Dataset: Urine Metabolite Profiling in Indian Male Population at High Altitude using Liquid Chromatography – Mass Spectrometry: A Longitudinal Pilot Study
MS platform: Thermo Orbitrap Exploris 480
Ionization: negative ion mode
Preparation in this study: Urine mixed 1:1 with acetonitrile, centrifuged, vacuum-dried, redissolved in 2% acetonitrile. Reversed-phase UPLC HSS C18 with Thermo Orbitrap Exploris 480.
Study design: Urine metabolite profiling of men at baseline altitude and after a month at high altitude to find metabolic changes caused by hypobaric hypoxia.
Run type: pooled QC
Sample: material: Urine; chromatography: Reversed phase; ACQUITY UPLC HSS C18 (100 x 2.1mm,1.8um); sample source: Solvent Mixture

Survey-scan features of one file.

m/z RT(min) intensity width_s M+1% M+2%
175.0969 4.27 3.9e6 5 - -
141.0553 4.27 3.9e6 6 - -
343.0657 4.27 3.7e6 5 - -
151.0395 4.27 3.4e6 3 - -
371.0831 4.27 3.2e6 4 - -
357.0747 4.27 2.7e6 6 39 -
277.1282 4.27 2.6e6 4 - -
357.1178 4.27 1.8e6 4 - -
123.0449 4.29 8.2e6 5 - -
297.1081 4.29 6.9e6 5 16 -
571.1869 4.29 6.2e6 4 - -
269.1133 4.29 6.1e6 4 - -
443.0497 4.29 5.4e6 4 - -
474.1281 4.29 3.2e6 4 - -
205.0168 4.29 3.2e6 5 - -
243.1341 4.29 3.0e6 4 - -
180.0282 4.29 3.0e6 6 - -
387.0918 4.29 2.9e6 4 - -
424.0553 4.29 2.8e6 3 - -
433.0065 4.29 2.4e6 8 - -
456.0811 4.29 2.2e6 5 - -
615.2129 4.29 1.9e6 4 - -
354.1293 4.29 1.9e6 4 - -
136.0162 4.29 1.7e6 4 - -
238.0746 4.29 1.6e6 5 - -
239.9963 4.30 1.3e7 5 8 -
181.9911 4.30 7.8e6 6 8 -
377.1437 4.30 5.7e6 5 15 -
300.0714 4.30 5.4e6 4 - -
354.1181 4.30 3.0e6 4 - -
356.0972 4.32 4.9e6 4 - -
277.1183 4.32 4.5e6 6 - -
193.0346 4.32 2.1e6 5 - -
495.1489 4.32 1.9e6 4 - -
285.1445 4.32 1.9e6 4 - -
169.0501 4.32 1.9e6 4 - -
195.8100 4.34 1.1e7 5 - -
335.0431 4.34 8.3e6 5 - -
199.8042 4.34 7.1e6 5 - -
509.0410 4.34 6.2e6 4 - -
530.0954 4.34 4.2e6 4 28 -
275.1126 4.34 3.7e6 5 - -
207.0325 4.34 3.7e6 6 - -
172.9971 4.34 3.1e6 11 - -
252.9472 4.34 2.9e6 11 - -
219.0502 4.34 2.3e6 6 - -
545.0950 4.34 1.8e6 7 - -
637.1434 4.34 1.7e6 5 - -
594.0758 4.35 1.0e7 4 - -
246.0796 4.35 6.9e6 4 26 -
368.9705 4.35 5.8e6 7 13 -
346.9886 4.35 4.7e6 7 - -
172.0974 4.35 3.4e6 6 - -
125.0241 4.35 1.8e6 8 - -
327.0710 4.37 1.3e7 5 12 -
197.8071 4.37 1.2e7 8 - -
193.0346 4.37 9.1e6 4 - -
501.0690 4.37 5.5e6 5 - -
284.1241 4.37 5.2e6 9 20 -
127.0398 4.37 4.4e6 5 - -
357.0813 4.37 2.7e6 4 - -
549.1266 4.37 2.4e6 9 - -
650.1310 4.37 2.1e6 5 - -
392.0464 4.37 1.8e6 7 - -
203.9964 4.37 1.6e6 7 - -
254.1137 4.39 1.3e7 4 - -
167.0343 4.39 8.9e6 5 - -
173.9905 4.39 8.0e6 12 - -
517.0638 4.39 6.8e6 5 - -
328.0662 4.39 6.1e6 5 - -
593.1525 4.39 3.8e6 7 26 -
481.1004 4.39 3.7e6 5 - -
502.0635 4.39 2.3e6 4 - -
442.9707 4.39 1.7e6 4 - -
550.1318 4.39 1.7e6 4 - -
331.0594 4.40 7.7e6 4 14 -
668.1445 4.40 5.1e6 3 29 -
217.0168 4.40 4.9e6 5 - -
687.1391 4.40 4.9e6 4 - -
626.1197 4.40 4.6e6 6 - -
270.0068 4.40 2.7e6 6 - -
367.0357 4.40 2.1e6 4 - -
162.0225 4.42 9.3e6 6 - -
245.1133 4.42 6.3e6 5 - -
170.9752 4.42 6.0e6 7 - -
291.0170 4.42 5.9e6 5 - -
126.9856 4.42 4.6e6 7 - -
457.1269 4.42 3.4e6 6 21 -
607.1250 4.42 3.0e6 4 - -
565.1000 4.42 2.6e6 4 - -
163.0395 4.42 2.5e6 5 - -
219.1229 4.42 2.4e6 25 - -
296.0223 4.42 2.1e6 6 - -
312.0173 4.42 2.0e6 8 - -
586.0852 4.44 5.6e6 4 - -
258.0069 4.44 5.3e6 7 - -
256.0276 4.44 4.6e6 4 - -
143.0346 4.44 4.2e6 7 - -
435.0044 4.44 4.0e6 5 - -
605.0801 4.44 3.9e6 4 - -
769.1410 4.44 3.5e6 3 - -
593.0735 4.44 3.3e6 4 - -
366.0816 4.44 3.2e6 5 - -
681.1256 4.44 2.3e6 4 - -
569.1159 4.44 2.1e6 3 - -
521.0886 4.44 1.9e6 4 - -
500.0709 4.44 1.8e6 5 - -
456.9863 4.44 1.8e6 6 - -
255.9912 4.44 1.7e6 8 - -
545.1427 4.46 1.2e7 4 14 -
113.0606 4.46 8.8e6 5 - -
340.9629 4.46 7.7e6 5 - -
343.1021 4.46 6.9e6 5 - -
119.0347 4.46 5.6e6 21 - -
545.0021 4.46 5.3e6 4 - -
189.0758 4.46 4.6e6 5 - -
540.0468 4.46 4.0e6 4 - -
819.0872 4.46 3.6e6 3 - -
179.0456 4.46 3.2e6 5 - -
262.0060 4.46 3.2e6 5 - -
226.3883 4.46 2.9e6 18 - -
443.0635 4.46 2.8e6 3 - -
568.0780 4.46 2.4e6 5 - -
263.0220 4.46 1.9e6 6 - -
623.1631 4.46 1.9e6 5 - -
277.1282 4.47 5.3e6 6 10 -
493.0098 4.47 5.1e6 5 - -
285.1445 4.47 4.8e6 5 - -
472.1567 4.47 4.2e6 4 - -
1135.3576 4.47 3.0e6 4 58 -
154.0141 4.47 3.0e6 6 - -
116.0715 4.47 2.5e6 6 - -
214.1077 4.47 2.5e6 5 - -
589.0850 4.47 2.1e6 5 - -
108.0453 4.47 1.8e6 6 - -
219.0866 4.49 1.1e7 5 - -
327.0710 4.49 5.6e6 4 18 -
566.1164 4.49 3.9e6 5 - -
277.0014 4.49 3.1e6 9 - -
392.1184 4.49 2.9e6 5 - -
221.0480 4.49 1.8e6 4 - -
214.9648 4.49 1.8e6 8 - -
262.0745 4.49 1.8e6 4 - -
258.0974 4.49 1.7e6 4 - -
195.8101 4.51 5.9e6 5 - -
216.0869 4.51 4.4e6 5 - -
387.0918 4.51 2.7e6 7 - -
329.0503 4.51 2.6e6 5 - -
291.1075 4.51 2.4e6 5 - -
393.0781 4.51 2.0e6 5 - -
277.0377 4.52 7.9e6 6 - -
121.0292 4.52 7.1e6 3 - -
254.1024 4.52 6.7e6 5 - -
128.0350 4.52 5.4e6 48 - -
292.0850 4.52 5.3e6 8 - -
345.0813 4.52 4.4e6 4 - -
395.1179 4.52 3.6e6 4 - -
190.0537 4.52 2.3e6 4 - -
395.0274 4.52 2.2e6 8 - -
301.0553 4.54 1.2e7 5 13 -
391.0260 4.54 1.2e7 5 15 11
311.0762 4.54 6.6e6 5 - -
244.9752 4.54 5.3e6 5 - -
100.0038 4.54 5.3e6 5 - -
347.0871 4.54 4.9e6 5 - -
389.1074 4.54 4.6e6 6 22 -
278.0694 4.54 4.0e6 8 - -
475.0535 4.54 3.6e6 5 - -
649.1498 4.54 3.6e6 4 - -
316.1503 4.54 3.4e6 5 - -
415.0867 4.54 2.2e6 5 - -
322.0051 4.54 1.9e6 4 - -
355.0657 4.54 1.7e6 4 - -
305.0325 4.56 1.5e7 5 11 -
228.0327 4.56 8.6e6 5 12 -
234.0796 4.56 8.6e6 4 14 -
333.0816 4.56 6.4e6 5 - -
275.1126 4.56 5.7e6 6 - -
217.0168 4.56 5.3e6 6 - -
271.0813 4.56 3.5e6 4 - -
675.2593 4.56 2.7e6 4 - -
601.1868 4.56 2.6e6 4 - -
611.2068 4.56 2.4e6 4 - -
339.0708 4.56 2.4e6 4 - -
332.0434 4.56 2.3e6 6 - -
183.0292 4.56 2.1e6 6 - -
302.0328 4.56 2.1e6 8 - -
175.0969 4.57 7.3e6 7 - -
303.0169 4.57 7.2e6 4 - -
397.0907 4.57 6.9e6 4 - -
246.0973 4.57 5.4e6 4 - -
531.1270 4.57 5.1e6 5 26 -
358.0767 4.57 4.0e6 4 - -
263.1126 4.57 3.1e6 4 - -
621.2367 4.57 2.8e6 4 - -
321.1057 4.57 2.7e6 5 - -
202.1078 4.57 2.6e6 5 - -
306.9942 4.57 2.4e6 4 - -
281.1134 4.57 2.4e6 4 - -
605.1637 4.57 2.4e6 4 - -
